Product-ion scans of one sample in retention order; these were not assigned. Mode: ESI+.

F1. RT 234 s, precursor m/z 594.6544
strong (>30%): 129.107 159.094 166.064 237.135
medium (5-30%): 204.137 209.139 220.108 263.138 350.217 390.214

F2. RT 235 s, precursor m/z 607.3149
strong (>30%): 244.129 279.134
medium (5-30%): 129.105 159.094 215.140 227.174 229.154 245.135 263.138 280.135

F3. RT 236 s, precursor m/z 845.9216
strong (>30%): 244.129
medium (5-30%): 245.131 845.927
weak (<5%): 357.180 357.211 470.260

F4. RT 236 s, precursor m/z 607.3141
strong (>30%): 173.132 229.154 244.128 279.135
medium (5-30%): 215.141 227.176 243.132 245.136 263.136 280.142

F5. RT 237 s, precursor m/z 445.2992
strong (>30%): 173.130
medium (5-30%): 86.102 110.076 120.082 129.105 159.094 174.133 199.179 201.124 245.186

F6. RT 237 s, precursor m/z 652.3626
strong (>30%): 185.166 213.159 229.153 314.207
medium (5-30%): 201.122 227.102 302.149 482.267 597.323 598.337

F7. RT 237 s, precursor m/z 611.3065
strong (>30%): 173.129 201.124 229.156
medium (5-30%): 120.086 129.105 136.078 171.116 174.133 185.136 215.143

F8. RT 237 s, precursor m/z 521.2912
strong (>30%): 199.181 227.176 243.136 277.118
medium (5-30%): 86.102 120.084 201.125 229.121 295.128 356.218

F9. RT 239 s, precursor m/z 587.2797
strong (>30%): 120.085
medium (5-30%): 86.102 102.059 129.105 136.079 201.125 213.091 215.138 229.155 243.108

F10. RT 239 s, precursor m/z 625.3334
strong (>30%): 229.155 622.028 623.032
medium (5-30%): 120.085 129.105 185.166 197.132 213.160 214.158 219.150

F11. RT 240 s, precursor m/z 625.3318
strong (>30%): 622.027 623.029
medium (5-30%): 120.085 129.105 185.165 213.161 215.136 219.149 229.156 360.228

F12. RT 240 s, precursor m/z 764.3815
strong (>30%): 300.154
medium (5-30%): 157.135 185.129 201.125 229.119 229.156 301.153 334.141 344.146 385.244

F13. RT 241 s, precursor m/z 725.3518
strong (>30%): 229.155 284.122 397.205 725.352
medium (5-30%): 263.142 318.126 369.207 398.206 560.289 722.322

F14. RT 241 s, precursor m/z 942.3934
strong (>30%): 388.099 501.184 572.218 643.253 756.345 942.399
medium (5-30%): 757.346 855.416 930.305 940.444

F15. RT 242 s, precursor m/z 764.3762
strong (>30%): 185.132 201.120 229.116 300.153
medium (5-30%): 86.101 120.083 263.138 301.153 344.145 528.260

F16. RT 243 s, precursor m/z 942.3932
strong (>30%): 215.142 501.181 572.219 643.254 644.255 756.348 930.314 939.428 940.480 942.403

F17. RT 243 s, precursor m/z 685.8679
strong (>30%): 155.085 187.143 197.129 215.141 229.155 310.211 328.222 343.194 685.875
medium (5-30%): 242.146

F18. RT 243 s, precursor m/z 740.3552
strong (>30%): 740.353
medium (5-30%): 129.106 136.075 175.119 187.144 201.126 207.113 229.125 263.138 300.164

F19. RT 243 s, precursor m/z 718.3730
strong (>30%): 229.154 716.302
medium (5-30%): 181.099 215.136 263.136 264.138 436.221 454.257 456.246 538.278

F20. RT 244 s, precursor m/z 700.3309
strong (>30%): 148.006 502.258 520.268 538.277 539.279
medium (5-30%): 129.106 430.206 503.262 521.258 700.322

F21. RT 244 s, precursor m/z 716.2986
strong (>30%): 229.156 716.301
medium (5-30%): 86.101 201.124 211.144 213.130 228.135 247.110 263.136 554.233

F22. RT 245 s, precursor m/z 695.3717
strong (>30%): 300.154 385.240 413.240 480.274 528.267 693.334
medium (5-30%): 229.120 281.110 394.198 498.291

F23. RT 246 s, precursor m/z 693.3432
strong (>30%): 157.136 201.124 300.155
medium (5-30%): 120.086 185.130 229.118 229.153 281.114 284.196 301.158

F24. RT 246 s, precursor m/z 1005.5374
strong (>30%): 531.254 532.254 1005.543
medium (5-30%): 204.090 244.126 248.122 312.226 533.249 694.322 695.319

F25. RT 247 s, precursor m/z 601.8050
strong (>30%): 86.102 173.094 183.076 229.120 229.155 260.197 298.104 413.130 498.217 560.319

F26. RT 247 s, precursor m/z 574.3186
strong (>30%): 213.159 215.123 229.156 243.116 356.198
medium (5-30%): 201.121 226.117 244.116 357.200 458.308

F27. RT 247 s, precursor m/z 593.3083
strong (>30%): 215.135 554.245 572.254
medium (5-30%): 110.076 136.080 147.074 229.155 258.108 263.140 555.244

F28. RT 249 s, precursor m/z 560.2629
strong (>30%): 560.260
medium (5-30%): 110.074 120.083 129.104 201.125 215.137 217.135 226.118 557.246 558.240

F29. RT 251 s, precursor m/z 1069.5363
strong (>30%): 480.276 481.280 516.299 538.279 539.285 1053.571 1069.538
medium (5-30%): 462.267 1033.529 1051.530

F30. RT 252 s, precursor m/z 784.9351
strong (>30%): 480.276 481.279 538.278
medium (5-30%): 462.268 463.268 482.285 498.287 516.295 520.266 539.279

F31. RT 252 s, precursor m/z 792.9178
strong (>30%): 462.265 480.275 538.282
medium (5-30%): 463.268 481.280 482.273 498.284 516.295 539.281
weak (<5%): 520.263

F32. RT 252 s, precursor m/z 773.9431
strong (>30%): 480.277 481.280
medium (5-30%): 462.264 482.276 498.286 516.297
weak (<5%): 337.250 463.271 499.290 517.297

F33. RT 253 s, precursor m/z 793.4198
strong (>30%): 462.266 480.275 538.279
medium (5-30%): 355.261 463.271 481.280 482.277 498.287 516.294 539.286

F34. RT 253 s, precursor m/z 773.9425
strong (>30%): 480.275 481.280
medium (5-30%): 462.265 463.272 482.275 498.286 499.290 516.296
weak (<5%): 355.262 517.294

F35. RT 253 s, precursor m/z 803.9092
strong (>30%): 480.276 481.279 538.279
medium (5-30%): 462.262 463.273 482.276 498.290 502.261 539.283 540.274

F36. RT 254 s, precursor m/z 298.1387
strong (>30%): 163.970 181.980 199.991 217.999
medium (5-30%): 145.102 165.969 175.144 211.150 240.989 253.194

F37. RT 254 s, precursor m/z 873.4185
strong (>30%): 388.096 462.267 480.274 501.180 572.219 643.255 644.256
medium (5-30%): 389.094 473.185 481.282

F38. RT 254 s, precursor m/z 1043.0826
strong (>30%): 480.275 481.279 498.287 516.299 538.283 1031.589 1032.594
medium (5-30%): 462.261 514.279 539.281

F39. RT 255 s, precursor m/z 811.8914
strong (>30%): 480.277 538.278
medium (5-30%): 463.274 481.280 498.283 514.278 520.272 539.278 766.866 776.384

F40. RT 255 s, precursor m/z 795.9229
strong (>30%): 480.276 481.279 538.278
medium (5-30%): 462.264 463.263 482.278 498.288 499.288 536.260 539.283

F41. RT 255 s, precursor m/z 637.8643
strong (>30%): 199.181 227.176 314.169 326.242
medium (5-30%): 199.145 228.180 229.154 327.246 413.238 425.308

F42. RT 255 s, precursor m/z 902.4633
strong (>30%): 357.211
medium (5-30%): 226.122 358.216 480.272 496.271 498.290 536.268 538.282
weak (<5%): 470.289 481.283

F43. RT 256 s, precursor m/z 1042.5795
strong (>30%): 480.277 481.278 498.285 514.280 516.294 536.263 538.278 1029.582 1031.600 1032.591

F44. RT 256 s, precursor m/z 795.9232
strong (>30%): 480.275 481.280 536.263 538.278
medium (5-30%): 462.266 463.269 496.271 498.286 537.268 539.283

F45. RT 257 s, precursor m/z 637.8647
strong (>30%): 199.179 227.175 326.244
medium (5-30%): 199.145 228.178 229.154 312.227 314.168 397.315 413.240

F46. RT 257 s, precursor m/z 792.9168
strong (>30%): 480.275 481.281 536.262 538.280
medium (5-30%): 462.268 496.273 498.286 514.280 537.269 539.285

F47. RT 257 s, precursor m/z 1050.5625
strong (>30%): 480.274 514.282 536.266 537.267 538.278
medium (5-30%): 496.265 498.288 516.295 539.280 1031.588

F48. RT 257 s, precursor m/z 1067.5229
strong (>30%): 480.276 496.268 514.279 515.285 516.296 536.261 537.271 538.280 1051.532 1067.525

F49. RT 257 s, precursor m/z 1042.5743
strong (>30%): 480.279 496.273 514.278 516.297 536.267 538.273 1029.567 1031.587 1032.606
medium (5-30%): 537.264

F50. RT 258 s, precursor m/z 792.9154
strong (>30%): 462.266 480.276 481.279 536.269 538.278
medium (5-30%): 496.271 497.271 498.280 514.280 539.281

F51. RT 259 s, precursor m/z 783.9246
strong (>30%): 480.275 481.279 496.274 514.278 536.260 538.274
medium (5-30%): 462.266 498.284 515.291 537.266

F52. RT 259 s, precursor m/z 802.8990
strong (>30%): 480.277 496.268 536.266
medium (5-30%): 462.267 478.262 481.277 498.288 514.278 538.275 558.245

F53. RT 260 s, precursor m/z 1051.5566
strong (>30%): 480.277 514.282 536.263 537.267 538.278
medium (5-30%): 496.268 515.281 516.290 539.278 1031.589

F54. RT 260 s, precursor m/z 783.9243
strong (>30%): 480.277 481.283 496.271 514.280 536.263 538.277
medium (5-30%): 462.265 498.288 537.265 539.278

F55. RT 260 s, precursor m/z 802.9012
strong (>30%): 480.275 481.278 496.267 536.258 538.280
medium (5-30%): 462.266 478.270 498.288 514.280 537.266

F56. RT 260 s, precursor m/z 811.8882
strong (>30%): 462.260 480.277 514.288 536.263 538.280
medium (5-30%): 481.275 496.271 497.273 537.260 539.284

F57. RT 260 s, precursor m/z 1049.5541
strong (>30%): 480.275 514.282 536.266 538.277 1031.589
medium (5-30%): 481.282 496.275 498.281 516.292 537.263

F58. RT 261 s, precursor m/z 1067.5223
strong (>30%): 480.273 514.282 516.288 536.269 538.281 558.243 1051.547 1067.516
medium (5-30%): 496.268 539.278

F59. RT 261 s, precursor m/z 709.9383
strong (>30%): 214.122 327.201
medium (5-30%): 186.126 215.124 244.167 299.205 462.260 536.263 539.258 540.251

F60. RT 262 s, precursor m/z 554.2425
strong (>30%): 536.233 552.226 554.243
medium (5-30%): 148.006 411.246 518.226 534.213 535.224 537.234
weak (<5%): 538.232

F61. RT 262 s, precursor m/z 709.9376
strong (>30%): 214.118 327.201 539.246
medium (5-30%): 244.164 299.206 357.243 536.255 538.282 540.245 562.287

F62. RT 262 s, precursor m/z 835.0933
strong (>30%): 203.103
medium (5-30%): 204.111 350.160 480.287 514.288 536.270 537.269 538.280 539.267 558.262

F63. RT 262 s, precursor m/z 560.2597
strong (>30%): 558.245 560.259
medium (5-30%): 126.023 173.129 175.120 211.140 522.223 524.246 534.217 540.236

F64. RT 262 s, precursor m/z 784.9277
strong (>30%): 480.273 481.281 496.271 514.278 536.264 538.278 539.280
medium (5-30%): 498.284 516.294 537.271

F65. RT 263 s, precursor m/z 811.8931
strong (>30%): 480.277 536.264 538.276 539.279
medium (5-30%): 462.265 496.268 498.281 537.264 791.871 809.438

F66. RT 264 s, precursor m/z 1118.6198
strong (>30%): 531.254 532.255 1118.629
medium (5-30%): 425.309 480.276 489.307 538.286 588.374 694.317 695.321

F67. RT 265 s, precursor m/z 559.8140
strong (>30%): 147.079 199.183 227.175 248.124 558.245
medium (5-30%): 130.051 284.135 326.241 385.187 531.256

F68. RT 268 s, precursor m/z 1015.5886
strong (>30%): 464.281 480.277 481.280 496.269 497.278 498.285 514.278 516.295 1015.603
medium (5-30%): 482.299

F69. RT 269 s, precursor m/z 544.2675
strong (>30%): 544.268
medium (5-30%): 86.103 229.161 243.148 269.193 451.726 518.251 523.268 534.220 536.237

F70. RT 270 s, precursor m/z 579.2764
strong (>30%): 520.240 538.248 556.258
medium (5-30%): 120.084 129.104 159.096 539.250 540.247 557.260 574.282

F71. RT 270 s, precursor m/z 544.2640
strong (>30%): 544.267
medium (5-30%): 126.024 129.106 148.009 159.094 213.168 503.232 534.214 536.247 537.246

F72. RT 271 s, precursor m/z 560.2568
strong (>30%): 558.243 560.259
medium (5-30%): 120.085 524.237 555.241
weak (<5%): 187.145 242.001 257.158 534.185 554.245

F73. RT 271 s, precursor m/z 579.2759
strong (>30%): 538.245 539.256 556.261
medium (5-30%): 129.102 520.247 536.228 540.260 554.253 557.257 557.282

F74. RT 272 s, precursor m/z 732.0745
strong (>30%): 244.130 462.268
medium (5-30%): 147.079 209.144 245.132 339.203 463.284 480.283 554.249 560.267

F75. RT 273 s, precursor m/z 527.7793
strong (>30%): 337.248 462.265 463.266 464.277 520.271
medium (5-30%): 227.141 413.267 460.254 480.276 484.242

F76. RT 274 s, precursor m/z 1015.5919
strong (>30%): 462.266 480.276 498.287 516.298
medium (5-30%): 337.248 463.267 464.276 481.278 499.289 517.301

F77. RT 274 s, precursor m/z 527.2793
strong (>30%): 337.253 462.266 463.265 464.279 520.272
medium (5-30%): 395.255 413.263 480.271 484.242 502.258

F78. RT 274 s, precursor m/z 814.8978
strong (>30%): 462.268 480.273 498.286 538.279
medium (5-30%): 463.267 481.273 499.292 516.297 520.263 539.278

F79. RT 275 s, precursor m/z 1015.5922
strong (>30%): 462.265 480.276 498.284 516.297
medium (5-30%): 337.247 463.269 464.269 481.277 499.290 517.307

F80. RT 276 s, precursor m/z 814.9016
strong (>30%): 462.266 538.281
medium (5-30%): 337.251 463.271 480.284 498.287 516.300 520.267 539.283 540.280

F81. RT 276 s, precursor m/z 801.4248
strong (>30%): 462.265 463.269 480.278 498.288 516.295 538.278
medium (5-30%): 337.254 464.267 481.278 499.287

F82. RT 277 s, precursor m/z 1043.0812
strong (>30%): 462.265 480.276 498.287 516.297 538.281 1031.595 1032.597
medium (5-30%): 517.298 533.325 1033.598

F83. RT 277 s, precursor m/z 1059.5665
strong (>30%): 462.266 480.277 498.290 516.296 533.323 538.279 539.282 1031.592 1032.590 1055.580

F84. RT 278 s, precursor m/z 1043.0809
strong (>30%): 462.269 480.276 498.291 516.297 538.283 1031.599 1032.599
medium (5-30%): 499.295 517.301 539.281

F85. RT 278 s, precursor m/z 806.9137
strong (>30%): 462.265 463.271 480.277 481.277 498.286 538.277 539.280
medium (5-30%): 499.291 516.289 560.258

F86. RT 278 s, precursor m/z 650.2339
strong (>30%): 554.244
medium (5-30%): 555.245 556.240 572.254
weak (<5%): 462.258 554.151 573.260

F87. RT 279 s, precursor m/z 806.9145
strong (>30%): 462.264 463.269 480.273 481.282 498.285 516.296 538.282 539.278
medium (5-30%): 499.292 560.259

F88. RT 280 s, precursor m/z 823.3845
strong (>30%): 462.266 480.279 538.279 539.281 560.258
medium (5-30%): 463.278 516.293 554.245 616.261 823.381

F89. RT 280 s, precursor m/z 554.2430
strong (>30%): 554.245
medium (5-30%): 536.233
weak (<5%): 148.006 484.244 500.212 502.263 518.223 519.224 520.267 537.236

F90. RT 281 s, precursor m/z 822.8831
strong (>30%): 498.289 538.281 539.284 560.272
medium (5-30%): 462.260 480.277 516.300 520.264 540.273 554.259

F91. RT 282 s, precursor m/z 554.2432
strong (>30%): 554.244
medium (5-30%): 518.225 536.234 537.234
weak (<5%): 148.007 395.254 484.250 500.210 502.253 538.236

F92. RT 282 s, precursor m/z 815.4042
strong (>30%): 462.265 538.279 539.283
medium (5-30%): 463.270 480.278 498.286 516.297 520.266 540.279 560.268

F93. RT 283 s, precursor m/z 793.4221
strong (>30%): 462.263 480.278 498.290 516.298 538.280
medium (5-30%): 463.271 464.273 481.279 499.292 539.289

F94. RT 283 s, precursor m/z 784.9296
strong (>30%): 462.266 480.278 498.282 516.293 538.278 539.285
medium (5-30%): 463.268 464.279 481.278 482.283

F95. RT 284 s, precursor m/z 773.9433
strong (>30%): 462.269 480.274 498.288 516.296
medium (5-30%): 337.248 463.270 481.276 499.292 500.291 538.277

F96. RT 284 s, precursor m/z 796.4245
strong (>30%): 462.266 463.267 480.278 498.288 538.278 539.285
medium (5-30%): 464.278 481.276 499.293 516.296

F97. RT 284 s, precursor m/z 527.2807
strong (>30%): 337.254 462.266 464.274 480.277 520.266
medium (5-30%): 148.007 463.264 465.285 484.249 502.262

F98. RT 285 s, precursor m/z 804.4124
strong (>30%): 462.264 480.278 498.291 516.297 538.278
medium (5-30%): 463.271 499.288 539.276 554.241 560.262

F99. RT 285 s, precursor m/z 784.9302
strong (>30%): 462.263 480.281 498.286 538.281
medium (5-30%): 463.261 481.277 499.289 516.299 539.285 554.246

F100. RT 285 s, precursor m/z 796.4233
strong (>30%): 462.264 480.276 498.290 516.300 538.280 554.248
medium (5-30%): 337.247 463.264 499.288 539.283

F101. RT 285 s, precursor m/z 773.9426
strong (>30%): 462.266 463.276 480.276 498.288 499.290 516.296
medium (5-30%): 464.272 481.272 482.280 517.306

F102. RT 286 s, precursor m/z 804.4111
strong (>30%): 462.263 480.277 498.286 516.291 538.272 554.244
medium (5-30%): 337.253 463.276 517.299 560.260

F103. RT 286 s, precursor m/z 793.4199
strong (>30%): 462.265 480.279 516.294 538.275
medium (5-30%): 263.134 463.262 498.289 499.291 539.283 554.248

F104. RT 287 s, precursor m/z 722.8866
strong (>30%): 187.074 300.154 554.244
medium (5-30%): 86.103 254.150 301.154 375.217 462.261 538.279 573.319

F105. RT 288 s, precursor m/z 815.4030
strong (>30%): 462.268 538.282 539.279
medium (5-30%): 263.141 463.263 480.287 499.303 516.293 554.246 560.260

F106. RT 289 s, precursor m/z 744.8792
strong (>30%): 130.053 147.079 215.141 260.159 488.249 554.248
medium (5-30%): 185.166 261.159 462.264 489.256

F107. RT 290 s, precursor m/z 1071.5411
strong (>30%): 462.267 538.277 554.244 560.255
medium (5-30%): 480.285 539.278 1033.528 1035.526 1051.533 1052.526

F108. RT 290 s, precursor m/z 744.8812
strong (>30%): 147.079 260.160 488.252
medium (5-30%): 130.054 185.166 215.139 261.163 342.183 489.259 554.244

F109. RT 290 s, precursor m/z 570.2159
strong (>30%): 516.184 517.188 534.197 552.204
medium (5-30%): 229.130 514.181 535.199 553.212 554.232 570.220

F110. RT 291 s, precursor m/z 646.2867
strong (>30%): 554.243
medium (5-30%): 555.246 556.246 572.253
weak (<5%): 120.083 231.129 536.230 552.226 644.018

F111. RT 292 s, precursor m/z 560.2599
strong (>30%): 560.260
medium (5-30%): 554.247 558.238
weak (<5%): 136.079 201.125 249.160 506.226 524.237 525.239 557.239

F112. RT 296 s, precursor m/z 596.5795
strong (>30%): 235.108 263.102 554.243 572.260
medium (5-30%): 110.076 175.125 504.261 555.241 556.215 573.260

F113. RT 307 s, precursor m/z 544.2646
strong (>30%): 544.265
medium (5-30%): 502.227 520.239 526.271 536.228 538.246 542.254
weak (<5%): 148.009 493.214 539.255

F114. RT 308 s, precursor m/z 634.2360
strong (>30%): 538.251 539.251
medium (5-30%): 520.233 520.259 540.247 554.234 556.259 557.261 558.276
weak (<5%): 536.246

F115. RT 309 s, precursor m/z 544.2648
strong (>30%): 544.266
medium (5-30%): 502.229 526.260 538.248 539.254 542.260
weak (<5%): 159.116 520.240 524.250 536.250

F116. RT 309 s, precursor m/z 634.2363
strong (>30%): 538.252
medium (5-30%): 225.124 539.253 540.255 556.262 557.260
weak (<5%): 184.105 431.278 542.250 558.237

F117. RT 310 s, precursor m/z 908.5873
strong (>30%): 464.280 465.286 482.293 500.295
medium (5-30%): 86.102 466.286 483.294 501.310 522.284 544.251

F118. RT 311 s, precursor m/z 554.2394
strong (>30%): 536.230 554.244
medium (5-30%): 500.204 516.217 518.206 519.205 537.236 538.248 539.242 552.234

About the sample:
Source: Mus musculus
Instrument: maXis 4G
Study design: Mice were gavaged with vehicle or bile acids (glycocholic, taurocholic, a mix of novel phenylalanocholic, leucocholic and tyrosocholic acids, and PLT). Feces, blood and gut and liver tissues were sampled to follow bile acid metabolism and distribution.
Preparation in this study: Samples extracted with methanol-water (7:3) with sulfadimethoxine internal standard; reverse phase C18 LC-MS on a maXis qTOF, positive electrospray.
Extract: methanol-water (7:3)
Material: duodenum
Treatment: PLT bile acid gavage
Dataset: Bile acids gavage experiment
Tags: bile acids, mice
